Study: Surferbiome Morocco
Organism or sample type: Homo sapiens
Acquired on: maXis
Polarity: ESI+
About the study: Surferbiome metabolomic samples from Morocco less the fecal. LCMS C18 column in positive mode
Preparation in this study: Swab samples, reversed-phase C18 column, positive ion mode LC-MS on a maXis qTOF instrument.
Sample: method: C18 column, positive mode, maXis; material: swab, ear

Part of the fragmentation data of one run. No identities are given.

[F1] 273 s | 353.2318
mz | int (%)
93.072 | 15
101.025 | 15
109.067 | 15
124.841 | 16
136.119 | 14
141.092 | 14
141.123 | 15
150.078 | 15
160.989 | 16
183.101 | 15
193.130 | 15
211.101 | 16
273.180 | 14
317.209 | 16
337.237 | 19
351.170 | 14
351.216 | 40
353.229 | 100

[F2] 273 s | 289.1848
mz | int (%)
83.054 | 26
90.073 | 25
123.086 | 26
125.073 | 24
153.128 | 25
155.109 | 36
157.099 | 24
170.119 | 27
173.145 | 25
195.046 | 26
217.195 | 30
221.118 | 24
233.159 | 31
253.178 | 34
253.216 | 35
254.172 | 25
271.177 | 100
287.123 | 26

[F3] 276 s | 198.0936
mz | int (%)
117.073 | 13
137.067 | 15
144.083 | 12
145.022 | 11
155.077 | 16
157.024 | 11
158.963 | 12
161.138 | 13
162.093 | 14
169.153 | 17
170.098 | 20
178.071 | 11
178.100 | 12
179.001 | 12
179.107 | 15
182.061 | 10
185.107 | 11
198.092 | 100

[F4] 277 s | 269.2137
mz | int (%)
81.073 | 39
91.057 | 35
95.086 | 56
137.132 | 34
147.127 | 35
149.131 | 58
159.117 | 35
173.098 | 39
173.130 | 33
185.086 | 45
191.144 | 33
200.090 | 36
201.078 | 41
211.170 | 33
226.014 | 35
233.191 | 33
240.233 | 100
251.202 | 95

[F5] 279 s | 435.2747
mz | int (%)
125.095 | 10
139.053 | 8
175.113 | 7
227.134 | 16
229.147 | 12
245.081 | 19
245.141 | 20
255.234 | 8
325.148 | 7
380.244 | 6
383.258 | 6
399.245 | 14
417.342 | 6
418.262 | 6
433.214 | 8
433.260 | 32
433.321 | 8
435.274 | 100

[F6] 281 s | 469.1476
mz | int (%)
121.039 | 9
127.113 | 5
135.116 | 5
163.114 | 7
227.126 | 8
233.079 | 5
245.079 | 18
249.053 | 5
261.110 | 8
284.160 | 5
419.277 | 5
435.269 | 8
449.266 | 8
451.270 | 5
466.251 | 5
467.221 | 5
467.274 | 20
469.149 | 100

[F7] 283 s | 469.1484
mz | int (%)
95.060 | 8
149.096 | 8
163.113 | 23
209.116 | 11
227.133 | 21
233.076 | 12
245.079 | 20
245.140 | 19
261.116 | 14
267.157 | 11
283.156 | 26
355.154 | 8
450.273 | 8
453.250 | 12
453.344 | 12
454.261 | 13
467.275 | 32
469.147 | 100

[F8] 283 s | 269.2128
mz | int (%)
97.067 | 42
105.034 | 36
107.085 | 36
111.084 | 39
127.079 | 39
137.100 | 51
149.132 | 38
171.101 | 42
195.108 | 36
205.194 | 46
207.141 | 40
217.184 | 36
218.008 | 36
218.108 | 36
224.203 | 45
235.184 | 38
249.142 | 34
251.205 | 100

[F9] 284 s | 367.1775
mz | int (%)
105.037 | 100
114.056 | 13
121.043 | 14
149.063 | 72
150.067 | 23
165.096 | 12
201.114 | 72
253.143 | 12
333.208 | 13
348.256 | 15
349.210 | 15
351.247 | 23
365.140 | 83
365.197 | 14
365.227 | 15
365.285 | 15
365.421 | 13
367.182 | 12

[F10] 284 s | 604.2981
mz | int (%)
119.086 | 21
131.088 | 17
143.088 | 16
149.097 | 21
169.101 | 36
219.143 | 22
227.143 | 100
228.150 | 18
263.165 | 19
287.165 | 36
288.169 | 29
337.107 | 22
347.185 | 34
365.140 | 28
407.207 | 24
467.227 | 42
527.246 | 84
528.256 | 19

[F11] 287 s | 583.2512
mz | int (%)
150.054 | 9
161.143 | 9
179.067 | 9
191.141 | 13
225.097 | 9
243.185 | 9
267.161 | 15
290.220 | 9
337.108 | 100
337.161 | 14
338.110 | 43
361.268 | 9
383.171 | 9
580.353 | 11
581.225 | 21
581.363 | 17
581.480 | 12
583.245 | 21

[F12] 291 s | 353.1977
mz | int (%)
97.106 | 6
99.082 | 7
105.036 | 22
111.119 | 6
121.105 | 6
144.073 | 8
149.061 | 100
150.063 | 15
163.078 | 7
171.102 | 7
187.135 | 100
188.143 | 6
189.126 | 6
211.095 | 11
290.176 | 7
291.159 | 14
316.198 | 6
334.239 | 20

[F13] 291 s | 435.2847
mz | int (%)
95.085 | 12
121.040 | 15
125.096 | 7
139.051 | 19
141.127 | 10
175.091 | 8
181.121 | 8
182.075 | 7
185.069 | 8
233.078 | 18
257.099 | 8
397.238 | 8
399.242 | 11
415.259 | 7
416.825 | 8
433.197 | 10
433.261 | 16
435.285 | 100

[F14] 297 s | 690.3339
mz | int (%)
131.089 | 22
153.095 | 17
167.091 | 24
169.102 | 26
170.106 | 23
181.098 | 16
183.116 | 35
199.115 | 16
253.163 | 63
254.165 | 39
295.165 | 17
313.180 | 21
373.200 | 31
381.258 | 33
553.266 | 17
613.288 | 100
614.288 | 33
690.336 | 27

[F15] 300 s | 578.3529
mz | int (%)
125.097 | 30
171.101 | 40
227.128 | 50
261.113 | 31
299.153 | 32
337.106 | 100
338.107 | 25
355.213 | 24
356.210 | 43
363.222 | 25
365.137 | 38
373.225 | 39
387.240 | 35
401.218 | 38
525.308 | 45
543.325 | 29
575.326 | 34
576.394 | 25

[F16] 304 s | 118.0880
mz | int (%)
91.055 | 12
118.087 | 100

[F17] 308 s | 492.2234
mz | int (%)
89.059 | 19
99.050 | 14
105.035 | 13
117.092 | 47
149.026 | 52
149.061 | 66
163.076 | 100
164.082 | 16
193.086 | 32
221.118 | 17
237.077 | 21
238.083 | 11
265.106 | 14
285.079 | 14
295.121 | 13
341.102 | 25
369.133 | 16
474.305 | 11

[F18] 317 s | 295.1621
mz | int (%)
91.036 | 10
93.052 | 11
95.066 | 14
121.075 | 15
133.074 | 12
135.090 | 18
139.083 | 18
147.088 | 12
153.059 | 11
159.083 | 13
189.074 | 12
195.093 | 15
259.149 | 12
260.149 | 10
277.155 | 100
278.159 | 11
279.170 | 22
295.161 | 44

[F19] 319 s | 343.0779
mz | int (%)
97.082 | 8
105.011 | 71
111.053 | 9
119.065 | 8
155.074 | 8
163.041 | 100
163.076 | 12
164.045 | 31
167.072 | 8
169.048 | 8
179.066 | 12
203.078 | 11
212.153 | 8
213.040 | 9
241.179 | 8
307.166 | 12
309.146 | 13
335.109 | 8

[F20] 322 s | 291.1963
mz | int (%)
109.103 | 63
115.038 | 42
125.064 | 42
163.176 | 43
167.109 | 42
189.151 | 43
199.149 | 43
233.135 | 68
233.203 | 42
234.136 | 67
246.184 | 45
267.175 | 53
273.188 | 57
274.203 | 50
275.119 | 42
275.183 | 50
283.269 | 47
291.194 | 100

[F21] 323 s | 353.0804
mz | int (%)
107.056 | 14
107.090 | 12
111.088 | 16
119.090 | 12
135.080 | 14
139.057 | 12
139.078 | 12
175.140 | 14
189.129 | 12
192.140 | 21
209.085 | 13
217.196 | 12
227.154 | 13
333.215 | 12
333.253 | 13
335.219 | 14
351.232 | 15
353.079 | 100

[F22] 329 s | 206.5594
mz | int (%)
105.036 | 100
109.069 | 11
109.100 | 10
131.076 | 9
149.098 | 11
160.994 | 40
161.019 | 10
161.997 | 10
164.963 | 15
178.921 | 14
179.001 | 27
189.074 | 9
189.162 | 12
193.976 | 15
195.049 | 60
197.014 | 24
204.055 | 17
205.052 | 9

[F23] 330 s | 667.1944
mz | int (%)
163.102 | 2
169.104 | 2
215.028 | 2
334.098 | 2
337.106 | 6
337.203 | 2
338.110 | 3
353.080 | 100
354.084 | 27
355.081 | 13
355.170 | 1
355.223 | 2
356.215 | 2
373.225 | 4
374.236 | 2
391.229 | 2
407.258 | 2
665.294 | 2

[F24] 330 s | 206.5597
mz | int (%)
105.036 | 100
106.039 | 15
116.929 | 12
133.002 | 10
147.981 | 11
149.079 | 13
160.991 | 17
163.034 | 12
172.106 | 10
176.098 | 13
179.004 | 19
191.135 | 9
195.051 | 50
196.125 | 10
196.956 | 12
197.015 | 20
199.020 | 14
204.054 | 13

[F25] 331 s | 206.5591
mz | int (%)
99.927 | 12
105.036 | 100
106.042 | 10
126.985 | 10
130.029 | 10
149.098 | 10
160.994 | 45
161.998 | 14
165.996 | 13
179.003 | 30
186.044 | 16
189.126 | 12
195.050 | 41
196.045 | 13
197.015 | 12
198.018 | 14
204.054 | 11
205.021 | 10

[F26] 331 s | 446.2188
mz | int (%)
83.001 | 8
86.098 | 16
99.047 | 20
130.162 | 9
132.104 | 100
149.063 | 18
150.065 | 9
170.109 | 8
177.057 | 8
258.190 | 8
305.107 | 9
312.143 | 8
333.211 | 9
334.106 | 12
352.138 | 8
384.188 | 9
403.289 | 10
444.263 | 13

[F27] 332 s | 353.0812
mz | int (%)
94.067 | 8
113.097 | 11
139.074 | 8
183.109 | 9
207.098 | 13
211.099 | 13
221.077 | 9
259.242 | 8
262.226 | 8
280.187 | 9
315.197 | 8
333.159 | 8
335.227 | 10
335.271 | 10
336.219 | 10
351.180 | 17
351.240 | 8
353.081 | 100

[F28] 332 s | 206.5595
mz | int (%)
105.035 | 100
106.038 | 11
121.103 | 12
139.114 | 15
145.101 | 14
146.977 | 13
160.993 | 19
161.098 | 14
179.005 | 33
182.972 | 13
194.814 | 15
195.051 | 94
195.083 | 18
197.009 | 40
199.935 | 15
200.985 | 14
202.029 | 14
204.064 | 12

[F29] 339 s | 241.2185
mz | int (%)
87.084 | 38
91.057 | 44
95.090 | 42
97.066 | 72
101.061 | 37
105.035 | 49
111.084 | 39
123.117 | 63
125.097 | 80
127.162 | 43
135.120 | 67
147.125 | 44
157.128 | 70
171.140 | 38
189.170 | 67
191.144 | 42
205.198 | 39
223.208 | 100

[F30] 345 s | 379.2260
mz | int (%)
127.117 | 6
150.064 | 7
159.121 | 8
175.017 | 100
176.021 | 6
179.150 | 5
190.164 | 5
193.029 | 30
194.031 | 5
245.152 | 6
249.091 | 31
250.095 | 9
305.154 | 22
323.163 | 18
324.166 | 7
325.169 | 7
363.261 | 5
379.227 | 72

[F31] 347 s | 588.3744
mz | int (%)
97.065 | 23
101.063 | 35
125.099 | 23
143.109 | 20
149.062 | 79
149.098 | 20
150.067 | 26
171.114 | 21
173.137 | 25
243.162 | 26
244.163 | 20
315.123 | 29
317.209 | 25
337.105 | 73
553.331 | 21
571.340 | 22
585.345 | 24
588.374 | 100

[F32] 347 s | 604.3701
mz | int (%)
83.052 | 10
89.063 | 9
95.051 | 7
97.068 | 9
107.085 | 8
109.103 | 11
143.110 | 11
149.061 | 8
155.099 | 6
259.150 | 8
331.185 | 10
333.207 | 9
334.212 | 7
337.108 | 100
338.106 | 8
601.369 | 7
602.367 | 9
604.368 | 59

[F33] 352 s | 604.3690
mz | int (%)
75.045 | 26
83.048 | 11
95.051 | 11
133.086 | 21
143.113 | 12
155.104 | 22
159.106 | 12
159.126 | 14
243.159 | 13
243.204 | 13
335.221 | 18
337.108 | 100
337.234 | 12
338.112 | 11
365.137 | 13
569.326 | 12
602.374 | 19
604.370 | 88

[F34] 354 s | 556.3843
mz | int (%)
93.073 | 50
107.088 | 45
109.105 | 34
125.096 | 42
127.114 | 86
143.108 | 69
207.137 | 40
209.156 | 58
210.165 | 36
211.172 | 44
227.125 | 37
279.226 | 34
365.138 | 41
366.140 | 62
522.353 | 40
523.362 | 35
539.353 | 42
556.385 | 100

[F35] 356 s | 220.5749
mz | int (%)
105.035 | 100
106.040 | 34
109.105 | 21
120.090 | 25
160.991 | 31
163.176 | 18
165.032 | 24
167.969 | 19
177.057 | 25
178.106 | 21
179.001 | 53
197.011 | 83
203.180 | 28
209.066 | 40
210.069 | 20
215.023 | 19
218.075 | 20
219.025 | 21

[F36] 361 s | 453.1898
mz | int (%)
75.043 | 8
105.034 | 7
133.087 | 6
137.098 | 7
155.146 | 8
161.110 | 7
173.094 | 9
177.136 | 8
221.142 | 7
268.193 | 6
277.137 | 7
292.208 | 6
293.218 | 7
295.073 | 13
339.199 | 7
353.717 | 7
451.296 | 12
453.190 | 100

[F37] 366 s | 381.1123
mz | int (%)
87.045 | 10
93.073 | 11
116.073 | 15
118.086 | 11
119.086 | 10
163.077 | 14
180.152 | 11
181.087 | 10
190.169 | 10
203.141 | 10
239.237 | 10
261.224 | 18
291.234 | 10
319.267 | 10
364.214 | 10
379.207 | 10
379.247 | 13
381.114 | 100

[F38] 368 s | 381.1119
mz | int (%)
105.069 | 6
109.102 | 7
119.084 | 7
149.130 | 6
159.128 | 6
161.133 | 6
178.143 | 6
180.119 | 6
189.165 | 6
215.109 | 7
231.165 | 6
281.249 | 6
345.247 | 6
356.865 | 7
362.247 | 6
362.312 | 6
363.310 | 9
381.112 | 100

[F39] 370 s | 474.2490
mz | int (%)
107.040 | 10
125.100 | 12
130.163 | 25
131.169 | 11
132.104 | 100
151.118 | 10
163.076 | 67
194.165 | 14
197.143 | 13
222.139 | 11
265.166 | 11
315.196 | 11
343.160 | 10
400.222 | 12
439.362 | 11
453.359 | 12
471.330 | 25
472.328 | 17

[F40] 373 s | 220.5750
mz | int (%)
83.083 | 22
105.036 | 100
106.035 | 22
121.103 | 25
123.122 | 14
133.107 | 18
136.124 | 18
151.156 | 18
160.994 | 37
161.100 | 18
161.136 | 30
161.992 | 14
163.078 | 18
163.107 | 18
179.002 | 17
194.980 | 15
197.013 | 34
209.068 | 47

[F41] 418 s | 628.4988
mz | int (%)
89.063 | 9
103.045 | 6
133.087 | 24
149.062 | 7
177.114 | 17
215.141 | 7
221.195 | 6
261.116 | 7
337.111 | 13
338.109 | 6
395.375 | 7
415.250 | 7
427.353 | 9
428.366 | 6
611.467 | 12
626.392 | 7
626.481 | 6
628.498 | 100

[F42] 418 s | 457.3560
mz | int (%)
137.137 | 3
139.112 | 3
189.165 | 6
199.153 | 3
200.158 | 3
203.149 | 4
203.178 | 3
205.158 | 3
213.170 | 6
225.166 | 2
235.171 | 3
382.324 | 3
437.345 | 3
439.365 | 3
441.309 | 3
455.167 | 2
455.344 | 6
457.352 | 100

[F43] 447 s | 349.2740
mz | int (%)
107.075 | 13
115.077 | 7
119.084 | 8
123.082 | 9
123.118 | 13
135.119 | 7
151.100 | 7
155.087 | 7
157.104 | 8
161.138 | 9
171.116 | 8
187.151 | 7
202.170 | 7
211.172 | 8
306.832 | 9
347.257 | 19
347.321 | 12
349.273 | 100

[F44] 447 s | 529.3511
mz | int (%)
97.065 | 8
113.058 | 7
133.090 | 7
203.108 | 11
215.127 | 8
227.167 | 8
233.077 | 15
311.237 | 10
313.210 | 14
397.272 | 71
398.280 | 31
411.276 | 11
439.284 | 11
455.321 | 9
471.303 | 14
527.339 | 10
527.392 | 13
529.349 | 100

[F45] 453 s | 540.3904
mz | int (%)
81.050 | 15
81.077 | 13
85.104 | 15
93.073 | 23
95.051 | 21
95.088 | 23
101.065 | 13
107.090 | 17
108.090 | 16
109.065 | 14
109.105 | 16
113.064 | 22
115.077 | 16
139.079 | 26
139.114 | 18
269.248 | 43
306.200 | 16
540.390 | 100

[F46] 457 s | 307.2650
mz | int (%)
83.090 | 75
96.926 | 49
109.102 | 52
111.116 | 46
121.104 | 82
137.100 | 53
149.135 | 50
151.081 | 45
167.108 | 48
169.179 | 49
173.136 | 93
207.178 | 48
233.188 | 46
245.234 | 44
253.156 | 48
263.234 | 100
283.036 | 48
289.246 | 48

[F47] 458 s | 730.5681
mz | int (%)
89.060 | 20
133.091 | 27
156.101 | 9
166.124 | 9
174.149 | 10
177.113 | 31
221.134 | 14
224.180 | 10
239.154 | 10
256.281 | 10
309.225 | 12
309.253 | 10
338.108 | 19
405.204 | 10
634.296 | 9
727.440 | 10
727.529 | 11
730.565 | 100

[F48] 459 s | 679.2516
mz | int (%)
117.097 | 7
138.117 | 6
171.072 | 6
175.133 | 10
179.110 | 6
191.180 | 6
311.210 | 6
331.220 | 7
337.107 | 74
338.108 | 20
365.137 | 100
366.143 | 18
435.823 | 6
563.377 | 7
675.478 | 8
675.872 | 7
676.464 | 11
677.482 | 8

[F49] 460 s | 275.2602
mz | int (%)
95.089 | 81
125.097 | 26
135.119 | 21
159.118 | 30
163.161 | 31
175.876 | 10
187.147 | 33
201.185 | 23
215.199 | 30
221.110 | 22
224.257 | 22
251.908 | 23
257.144 | 56
257.248 | 100
258.015 | 13
258.252 | 45
259.245 | 23
275.257 | 57

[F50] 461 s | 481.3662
mz | int (%)
122.109 | 5
132.107 | 5
169.112 | 5
201.129 | 5
235.205 | 5
284.264 | 7
329.250 | 6
330.250 | 6
363.186 | 5
397.316 | 5
416.354 | 5
444.317 | 6
447.309 | 5
460.357 | 5
464.293 | 5
479.302 | 6
479.352 | 8
481.365 | 100

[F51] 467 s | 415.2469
mz | int (%)
103.039 | 13
109.067 | 11
115.077 | 23
119.089 | 12
123.084 | 12
157.101 | 13
173.124 | 12
176.140 | 12
199.148 | 11
233.118 | 12
275.238 | 11
286.107 | 11
302.232 | 11
339.191 | 18
395.384 | 12
413.193 | 11
413.326 | 11
415.248 | 100

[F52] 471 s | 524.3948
mz | int (%)
75.045 | 56
83.085 | 32
95.083 | 33
105.073 | 32
107.086 | 94
119.086 | 37
121.102 | 70
123.120 | 60
126.008 | 32
135.122 | 46
143.108 | 58
147.120 | 36
201.166 | 40
291.135 | 32
337.108 | 62
399.295 | 33
524.387 | 35
524.396 | 100

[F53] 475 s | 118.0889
mz | int (%)
79.754 | 18
118.088 | 100

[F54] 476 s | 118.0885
mz | int (%)
101.062 | 11
118.088 | 100

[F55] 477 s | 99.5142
mz | int (%)
74.940 | 37
89.815 | 18
91.505 | 36
97.009 | 56
99.517 | 100

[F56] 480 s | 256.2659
mz | int (%)
83.052 | 9
85.104 | 9
98.100 | 8
109.132 | 11
117.094 | 6
130.122 | 8
143.104 | 12
145.101 | 8
173.151 | 7
177.112 | 9
191.182 | 7
200.200 | 7
203.975 | 7
219.214 | 8
233.908 | 9
237.219 | 8
239.151 | 6
256.265 | 100

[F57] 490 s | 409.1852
mz | int (%)
116.054 | 27
118.051 | 14
128.110 | 17
130.172 | 17
147.103 | 15
151.088 | 15
172.117 | 100
173.119 | 16
186.080 | 14
192.181 | 16
199.045 | 17
204.085 | 23
259.233 | 15
264.114 | 13
280.034 | 13
368.193 | 15
373.241 | 13
407.239 | 13

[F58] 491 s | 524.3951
mz | int (%)
75.046 | 78
81.071 | 38
83.086 | 34
99.083 | 33
115.112 | 57
123.122 | 33
137.136 | 53
149.135 | 40
177.121 | 40
217.050 | 33
225.760 | 40
259.157 | 46
280.261 | 46
295.233 | 42
337.104 | 44
340.691 | 35
463.758 | 35
524.398 | 100

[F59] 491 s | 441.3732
mz | int (%)
93.074 | 15
95.092 | 20
107.088 | 15
115.113 | 15
153.096 | 15
159.118 | 16
161.136 | 17
203.180 | 16
218.161 | 18
219.184 | 16
233.078 | 16
235.168 | 31
239.154 | 16
384.312 | 16
405.357 | 24
405.748 | 15
423.362 | 22
441.371 | 100

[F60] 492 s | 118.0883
mz | int (%)
85.950 | 20
118.089 | 100

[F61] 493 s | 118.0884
mz | int (%)
74.888 | 16
118.087 | 100

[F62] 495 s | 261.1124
mz | int (%)
99.081 | 40
151.157 | 48
163.148 | 39
184.100 | 53
220.077 | 10
230.145 | 10
261.112 | 100

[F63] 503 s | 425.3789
mz | int (%)
97.101 | 65
107.089 | 32
109.103 | 36
152.998 | 35
159.131 | 34
177.168 | 34
180.993 | 59
185.135 | 32
213.172 | 34
243.210 | 52
269.226 | 48
343.297 | 37
367.192 | 33
371.327 | 34
407.372 | 55
408.377 | 38
423.197 | 32
425.376 | 100

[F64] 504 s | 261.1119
mz | int (%)
127.108 | 9
185.118 | 15
187.158 | 10
218.014 | 12
221.139 | 11
230.857 | 10
232.048 | 12
240.274 | 6
261.113 | 100

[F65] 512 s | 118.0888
mz | int (%)
85.095 | 2
116.015 | 4
118.088 | 100

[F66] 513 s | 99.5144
mz | int (%)
75.997 | 10
79.000 | 17
97.010 | 100

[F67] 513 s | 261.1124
mz | int (%)
96.024 | 10
101.878 | 1
127.082 | 8
161.032 | 3
219.075 | 4
226.119 | 10
226.173 | 7
227.097 | 11
243.230 | 8
244.739 | 11
253.061 | 10
258.766 | 6
261.113 | 100

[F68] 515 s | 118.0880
mz | int (%)
115.115 | 15
118.088 | 100

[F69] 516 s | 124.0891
mz | int (%)
105.955 | 9
115.107 | 9
124.089 | 100

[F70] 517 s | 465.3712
mz | int (%)
97.108 | 29
133.094 | 27
151.113 | 26
164.079 | 32
195.061 | 24
196.070 | 27
199.242 | 24
208.109 | 28
222.009 | 26
228.997 | 25
283.156 | 39
329.189 | 33
331.241 | 26
338.154 | 25
362.823 | 26
441.335 | 25
447.407 | 25
465.366 | 100

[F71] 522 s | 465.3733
mz | int (%)
105.037 | 6
125.073 | 7
149.063 | 11
154.025 | 7
156.092 | 7
156.997 | 6
180.136 | 7
237.118 | 8
273.848 | 7
297.362 | 7
325.040 | 8
337.102 | 7
371.787 | 6
391.159 | 10
414.953 | 8
441.202 | 7
463.364 | 13
465.372 | 100

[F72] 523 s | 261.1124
mz | int (%)
79.990 | 3
96.026 | 13
105.034 | 10
109.103 | 9
127.117 | 10
167.110 | 3
175.136 | 8
197.093 | 9
207.138 | 12
220.086 | 5
227.163 | 6
244.825 | 7
247.307 | 7
261.111 | 100

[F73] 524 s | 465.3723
mz | int (%)
85.101 | 5
105.034 | 5
139.139 | 6
149.061 | 19
163.074 | 5
180.074 | 5
180.993 | 5
225.103 | 5
239.160 | 6
275.156 | 5
283.268 | 15
334.392 | 5
337.102 | 10
343.298 | 5
390.974 | 4
427.367 | 6
463.348 | 8
465.371 | 100

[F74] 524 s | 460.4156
mz | int (%)
81.073 | 62
93.071 | 46
95.087 | 51
107.087 | 55
109.104 | 96
121.104 | 100
135.119 | 100
137.132 | 69
138.138 | 59
147.116 | 81
149.135 | 50
153.128 | 64
159.118 | 73
173.130 | 53
191.180 | 88
217.198 | 50
229.197 | 52
243.211 | 50
